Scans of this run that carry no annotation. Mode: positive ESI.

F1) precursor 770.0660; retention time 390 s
184.0724 60
185.0759 5
502.3290 3
575.4988 65
579.5330 10
580.5356 7
597.4801 6
598.4867 6
627.5233 5
716.5187 40
721.4728 6
722.4775 4
758.5648 46
759.5673 44
760.5696 22
761.5793 10
762.5770 100
763.5803 3

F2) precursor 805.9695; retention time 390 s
184.0726 100
575.5006 29
597.4831 5
716.5185 20
721.4702 7
722.4754 5
758.5648 43
759.5675 37
760.5710 11
761.5724 6
762.5775 40
768.5815 4
770.5624 61
780.5473 45
781.5493 34
782.5543 6
784.5759 6
785.5798 5

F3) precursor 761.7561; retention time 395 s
184.0734 100
185.0760 29
186.0773 21
746.5656 63
759.1356 4

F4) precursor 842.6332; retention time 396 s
184.0726 18
761.5744 4
784.5794 46
820.5809 100
842.6259 13

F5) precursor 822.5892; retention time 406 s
184.0726 21
185.0764 1
385.2708 2
762.4683 1
773.5806 1
774.5859 36
819.9601 1
822.5955 100

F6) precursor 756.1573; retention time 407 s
184.0728 37
601.5146 4
697.4724 3
742.5698 100

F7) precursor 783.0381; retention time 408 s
124.9991 2
184.0727 100
185.0759 5
573.4798 3
697.4713 5
734.5668 2
742.5694 49
756.5465 62
760.5835 3

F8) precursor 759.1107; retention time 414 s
184.0735 90
185.0762 7
744.5861 100

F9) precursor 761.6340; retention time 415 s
86.0978 2
125.0000 6
184.0731 100
184.8502 3
184.8641 2
184.9604 5
185.0755 32
497.3405 3
758.5690 3
759.1465 16
759.5693 5

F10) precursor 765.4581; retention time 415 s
124.9998 4
184.0733 100
185.0759 22
761.5830 80

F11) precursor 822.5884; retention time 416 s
184.0727 33
783.5668 3
783.6326 3
798.5965 100
822.5999 79

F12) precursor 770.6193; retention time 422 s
184.0730 100
342.3083 3
603.5310 2
604.5347 32
627.5309 4
628.5336 6
629.5383 46
745.6092 80
768.1391 2

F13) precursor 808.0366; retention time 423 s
124.9999 3
184.0732 87
185.0761 17
625.5182 2
749.5072 3
786.5975 11
787.6002 100
788.6025 7

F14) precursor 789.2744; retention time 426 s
184.0734 100
185.0761 30
186.0773 19
627.5302 8
768.5700 14
787.0800 4

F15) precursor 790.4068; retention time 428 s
184.0724 27
185.0760 7
186.0770 6
771.6202 3
774.5957 100

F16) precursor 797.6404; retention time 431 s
184.0729 27
185.0753 1
252.2673 1
264.2682 11
282.2786 2
516.5084 1
534.5215 6
625.5133 1
749.5026 1
786.5960 9
787.5985 2
797.6379 100

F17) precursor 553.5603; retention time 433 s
252.2667 3
253.2702 3
264.2675 32
265.2710 35
282.2776 4
283.2806 4
505.5135 2
517.5134 8
535.5248 100

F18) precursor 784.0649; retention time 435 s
124.9992 2
184.0722 100
185.0745 4

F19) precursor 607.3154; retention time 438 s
215.1416 2
223.0505 7
224.0538 2
241.0615 2
271.2041 4
272.2079 2
273.2106 2
279.1131 15
280.1169 6
281.1200 4
297.1239 2
335.1750 5
336.1786 4
337.1815 3
343.0845 2
551.2560 2
605.3109 32
607.3187 100

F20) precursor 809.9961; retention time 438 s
184.0730 100
339.2883 8
364.2600 4
561.5185 3
607.3187 24
626.5164 3
702.5400 24
750.5045 4

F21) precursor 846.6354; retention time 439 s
184.0724 41
702.5439 2
750.5020 2
787.5942 3
788.6027 14
809.5824 13
809.6458 45
810.5956 100
846.6325 70

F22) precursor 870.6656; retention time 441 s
184.0728 20
812.6118 45
820.6159 100
870.6577 11

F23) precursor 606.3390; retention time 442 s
215.1425 13
216.1462 10
223.0515 32
224.0544 15
241.0625 9
271.2051 28
272.2087 35
279.1144 100
280.1176 81
297.1248 14
298.1276 12
335.1767 65
336.1801 86
343.0841 10
494.1931 18
515.4094 15
550.2542 29
604.3731 13

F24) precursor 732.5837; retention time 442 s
184.0726 21
223.0517 5
224.0558 2
271.2063 3
272.2107 3
279.1143 9
280.1170 10
297.1252 3
298.1249 2
335.1763 3
336.1785 5
343.0834 2
494.1889 3
550.2567 2
606.3165 100
610.5868 5
732.5812 52

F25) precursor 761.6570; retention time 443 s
184.0732 100
185.0761 11
186.0771 3
759.6321 36

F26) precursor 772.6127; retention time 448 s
184.0726 23
185.0757 1
215.1409 1
223.0504 2
271.2037 1
279.1130 5
297.1234 1
335.1746 2
343.0835 1
493.1870 1
549.2465 1
605.3115 20
631.5551 1
772.6141 100

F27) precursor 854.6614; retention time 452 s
184.0719 5
650.5786 13
774.5710 21
796.6122 28
800.6108 13
833.6435 100
854.6653 5

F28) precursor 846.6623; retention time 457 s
184.0726 16
788.6115 100

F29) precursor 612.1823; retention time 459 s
239.0925 7
299.0591 5
301.0570 4
313.2704 18
314.2758 20
315.2781 11
337.2719 9
338.2752 20
339.2795 16
340.2897 6
341.2946 5
355.0678 11
356.0676 7
357.0669 18
375.0796 5
576.5047 23
577.5062 89
612.1780 100

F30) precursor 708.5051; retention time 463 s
337.2711 9
339.2885 8
439.2014 7
495.2623 25
551.3248 27
601.5142 23
607.3890 33
619.5281 6
636.5521 14
663.4498 100
680.4769 6
708.5067 9

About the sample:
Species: Homo sapiens
Material: plasma
Dataset: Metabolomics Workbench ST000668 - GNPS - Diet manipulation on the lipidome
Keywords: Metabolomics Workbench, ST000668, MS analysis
